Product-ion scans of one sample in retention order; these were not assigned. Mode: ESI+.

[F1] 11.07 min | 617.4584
617.4568 100
613.9315 2
558.0206 4
540.0056 8
530.5834 2
521.4387 2
477.9862 3
475.9909 5
455.9839 3
443.3344 2
393.9681 4
391.9753 2
337.1093 2
334.1742 2
331.9543 3
302.1434 2
289.9363 2
288.9250 2
203.0963 2
169.9523 2
131.0650 2
125.9898 2

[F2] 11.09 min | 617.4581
617.4586 100
558.0195 2
540.0056 8
492.8464 1
477.9941 1
455.9774 1
415.9782 2
413.9720 2
403.0877 1
401.8236 1
393.9725 1
373.9563 2
352.9360 1
351.9609 1
349.9704 2
336.9086 1
331.9597 2
319.1917 1
252.9054 1
225.9273 1
187.0393 1
184.8871 1

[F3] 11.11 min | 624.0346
624.0327 3
622.0294 100
558.0163 6
540.0056 15
477.9880 5
475.9919 5
455.9887 3
415.9701 3
413.9770 3
393.9681 5

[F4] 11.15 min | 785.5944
726.5727 8
603.5219 19
579.5664 8
459.3003 9
416.2069 8
358.7976 9
341.3012 10
301.2715 11
267.8279 8
257.2450 9
237.1724 9
213.2206 17
184.0725 100
181.1601 9
177.1168 19
171.2037 8
169.2172 10
169.1941 21
143.0681 8
133.0876 8
117.0892 11
113.1373 9

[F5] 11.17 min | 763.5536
763.5518 100
761.5928 3
760.5828 3
700.9453 2
590.3110 2
577.5240 2
577.4294 2
539.0464 2
524.3113 2
519.2894 2
465.0093 2
299.1345 2
284.3132 2
257.1241 2
234.2549 3
209.1377 2
184.0728 27
142.9326 2
127.0569 2
124.9982 3
124.1077 2
110.0686 2

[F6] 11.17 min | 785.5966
748.7554 8
687.7411 7
673.0576 8
626.1273 8
603.5275 9
492.9128 7
480.4680 7
474.9245 8
463.3605 8
325.0014 9
301.2706 8
294.2456 10
257.2486 13
213.2204 13
186.0702 11
184.0733 100
177.1110 13
169.1943 7
168.0376 8
133.0845 8
125.1296 8
117.0878 12

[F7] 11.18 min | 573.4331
573.4328 100
557.3312 2
552.7560 2
540.1546 2
499.8124 2
498.3071 2
429.9192 2
412.2383 2
396.2451 1
395.9128 2
389.1902 2
374.2777 2
366.9612 2
339.2698 2
279.1084 2
244.9525 2
199.0013 2
197.0461 1
186.0096 2
169.1914 2
134.8214 2
101.1079 2

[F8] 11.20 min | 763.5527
763.5525 100
756.1816 1
742.7625 1
613.8771 1
590.9630 1
488.1782 1
475.7912 1
472.0568 1
414.0644 1
406.2508 1
388.2222 1
355.8068 1
331.2194 1
271.1759 1
265.1088 1
245.1236 1
213.2192 1
204.0891 1
185.0766 2
184.0716 12
173.1207 1
166.0876 1

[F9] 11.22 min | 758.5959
758.5950 13
523.3784 9
491.3887 11
474.5735 8
328.8720 9
323.1978 9
301.2718 10
294.1397 8
283.1758 8
257.2462 42
237.1692 15
225.0736 10
213.2199 22
205.1382 9
185.0724 14
184.0713 100
177.1123 24
169.1967 18
135.0984 10
133.0826 23
117.0917 12
113.1355 9

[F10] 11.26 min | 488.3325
488.3300 100
486.2593 9
485.3918 7
485.3130 8
451.3654 7
431.2440 8
422.7213 10
384.7880 9
377.2217 7
331.0317 7
307.1017 9
275.9732 7
266.0942 8
264.9799 8
248.9920 7
247.0761 7
217.0564 7
211.0540 7
210.2203 8
209.1151 7
184.9551 7
171.0012 9

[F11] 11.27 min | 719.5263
719.5277 100
675.6092 2
622.8653 2
603.3797 2
556.7693 2
517.1140 2
481.2535 2
463.2031 2
416.1591 2
381.0461 3
338.0304 2
309.8772 2
308.1406 2
239.9760 2
216.0911 2
185.0768 2
184.0746 10
156.0786 2
143.0850 2
129.1065 2
110.0667 3
83.1182 2

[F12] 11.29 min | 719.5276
719.5285 100
717.4637 1
712.3494 1
636.3463 1
535.7896 1
508.1669 1
459.2671 1
425.2004 1
361.1756 1
354.9681 1
341.3202 1
314.2101 1
265.0705 1
187.0887 1
184.0730 4
133.0847 1
130.1045 1
129.0997 1
117.0906 1
112.0484 1
110.9213 1
98.0278 1

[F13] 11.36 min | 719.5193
719.5196 100
716.8351 1
712.3779 1
689.5232 1
331.2103 1
301.2670 1
184.0726 1
133.0816 1
102.1248 1

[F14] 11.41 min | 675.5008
675.5001 100
673.7746 1
673.1174 1
671.5578 1
601.4661 1
559.1769 1
441.9211 1
406.3550 1
391.2665 1
387.1928 1
375.1704 1
367.0754 1
365.1320 1
347.0132 1
334.8469 1
261.8823 1
258.2408 1
184.0755 1
182.9839 1
171.1985 1
158.9697 1
118.0927 1

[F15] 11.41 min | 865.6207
865.6202 100
863.9761 1
745.3109 1
744.2476 1
621.8075 1
617.6114 1
586.4248 1
546.6230 1
438.1642 1
381.1929 1
357.1411 1
333.1250 1
331.1796 2
318.1150 1
301.2145 1
257.2454 1
210.1075 1
184.0718 1
166.0850 1
115.0708 1
104.0512 1
90.0642 1

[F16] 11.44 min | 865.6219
865.6213 100
862.5199 1
861.7050 1
771.3986 1
733.4580 1
593.6675 1
552.3355 1
502.8211 1
474.3963 1
454.9062 1
381.2939 1
251.1825 1
251.1384 1
229.0424 1
216.1112 1
197.9512 1
184.0761 1
183.0566 1
169.1957 1
162.9085 1
124.0324 1
110.0709 1

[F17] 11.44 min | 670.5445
653.5224 16
404.3404 20
403.3427 15
386.1064 18
361.2946 15
345.2929 18
311.1341 16
301.2740 39
258.2495 29
257.2466 86
213.2206 33
212.0482 18
204.1176 15
177.1111 56
175.1352 15
170.1978 14
169.1927 100
149.1150 33
133.0861 22
131.1042 36
131.0355 15
117.0882 26

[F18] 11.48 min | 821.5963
821.5948 100
818.4020 2
742.8660 2
691.2542 2
642.3511 2
544.1862 2
477.3494 2
476.2903 2
472.1050 2
397.3184 2
186.0816 2
185.0721 3
184.8873 2
184.8674 2
184.0706 5
181.0612 2
177.1243 2
146.9169 2
123.0758 2
120.0841 2
109.1031 2
94.0597 2

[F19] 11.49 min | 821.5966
821.5961 100
819.5853 1
819.5153 1
638.9505 1
606.7820 1
577.0811 1
549.9419 1
517.1856 1
497.3095 2
454.7283 1
415.1940 1
381.2513 1
360.1731 1
358.1543 1
348.7856 1
320.1250 1
282.1423 1
215.0927 1
190.9060 1
185.0784 2
184.0738 10
152.0543 1

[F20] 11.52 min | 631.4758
631.4757 100
622.9141 1
524.7307 2
503.3120 1
497.0527 1
469.8230 1
430.1217 1
394.1594 1
389.2404 1
358.2260 1
355.0390 1
353.2585 1
345.2311 1
336.1889 1
316.8970 1
271.9821 1
250.0814 1
242.0341 2
231.0747 1
230.9236 1
133.9553 1
119.0931 1

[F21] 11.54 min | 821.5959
821.5963 100
817.5858 1
724.8714 1
703.4171 1
690.5393 1
559.0840 1
550.1761 1
520.2597 1
519.2575 1
491.3793 1
478.9104 1
452.3753 1
401.1953 1
324.0316 1
301.2787 1
284.9946 1
195.1120 1
185.0785 1
184.0742 3
162.9063 1
162.1208 1
113.1325 1

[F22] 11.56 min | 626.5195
624.3809 12
624.0370 41
623.3729 11
623.0320 100
622.0349 10
563.3524 12
560.0186 9
541.0103 18
477.9908 10
360.3164 9
345.2343 10
345.1844 9
343.2234 11
342.2574 9
301.2749 34
301.1430 13
213.2213 31
191.1310 11
175.1352 18
169.1957 34
133.0855 12
117.0896 12

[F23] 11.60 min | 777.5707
777.5693 100
775.6043 1
701.2685 1
683.3713 1
539.2788 1
444.2739 1
402.3472 1
374.1866 1
304.0374 1
301.2730 1
297.0114 1
287.9926 1
286.9829 2
256.9336 1
221.1493 1
207.0537 1
185.0808 1
184.0736 9
171.1522 1
139.0552 1
116.0798 1
110.0668 1

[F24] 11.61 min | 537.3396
537.3393 100
535.3217 11
497.2814 11
478.3182 8
477.3149 19
425.2139 17
423.1984 8
407.2068 6
384.0012 6
365.1923 27
339.2168 9
313.0931 9
282.9783 6
250.1479 6
248.9047 6
239.2347 6
213.0764 16
209.1239 6
192.9277 6
182.1572 6
170.0332 6
135.1197 6

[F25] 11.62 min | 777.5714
777.5710 100
638.8566 1
593.6207 1
491.5957 1
460.2906 1
384.7806 1
374.9868 1
374.0520 1
341.2325 1
221.1405 1
215.1427 1
213.2344 1
185.0774 1
184.8893 1
184.0730 3
168.0356 1
161.1228 1
125.0035 1
111.1120 1
106.0849 1
68.0649 1
46.0109 1

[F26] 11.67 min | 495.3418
495.3395 100
491.8469 13
491.2784 13
402.7300 9
390.6908 11
376.0615 9
375.7223 9
349.0983 9
318.9958 9
314.1576 11
308.9671 18
289.1563 9
268.9281 10
253.1149 11
250.0661 11
234.9132 10
205.0165 9
184.8850 16
154.9877 9
138.9263 9
104.1184 10
52.0446 10

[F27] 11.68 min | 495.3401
495.3413 100
478.3846 10
399.9027 10
399.2749 10
396.0879 10
377.2101 12
375.2083 10
370.6764 10
364.1840 10
363.1800 10
325.9346 11
314.1258 10
312.1573 14
310.9071 10
298.9534 11
258.9288 12
246.9420 11
210.0246 10
209.0118 10
188.8794 9
164.9935 9
146.1087 10

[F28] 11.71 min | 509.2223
509.2203 100
507.3229 3
486.9389 4
473.3975 3
457.9262 3
448.3130 3
408.6630 4
406.1153 3
391.7558 3
361.2498 3
343.6745 4
342.3823 3
324.2212 3
291.1176 3
281.8856 4
269.9275 3
228.9495 3
201.9257 3
184.9470 3
169.0288 3
154.1254 3
124.0835 3

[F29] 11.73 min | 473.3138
473.3148 100
409.0861 8
389.2549 10
364.1891 14
363.1627 26
341.2981 9
333.1763 20
332.8519 10
314.2827 8
308.0988 11
307.1042 28
290.8927 9
289.1537 12
252.0432 9
251.0403 42
200.0745 9
169.0191 9
163.0871 11
156.8849 9
139.0349 10
136.0719 8
135.1090 8

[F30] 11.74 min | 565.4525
430.2671 33
429.2616 36
417.1662 37
390.2674 38
339.2650 41
339.2373 46
333.1732 33
331.1702 36
318.2560 33
315.2845 100
266.9924 41
257.2445 97
234.9158 32
189.1228 39
175.1071 38
170.1918 33
169.1923 48
147.0980 55
131.1026 36
112.1190 35
111.1173 42
97.0966 32

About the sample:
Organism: Homo sapiens
Mass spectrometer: maXis
Preparation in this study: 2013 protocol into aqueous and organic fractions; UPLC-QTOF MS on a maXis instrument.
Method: aqueous extract, maXis
Material: gastrointestinal mucosal biopsy or stool
Project: Human dataset
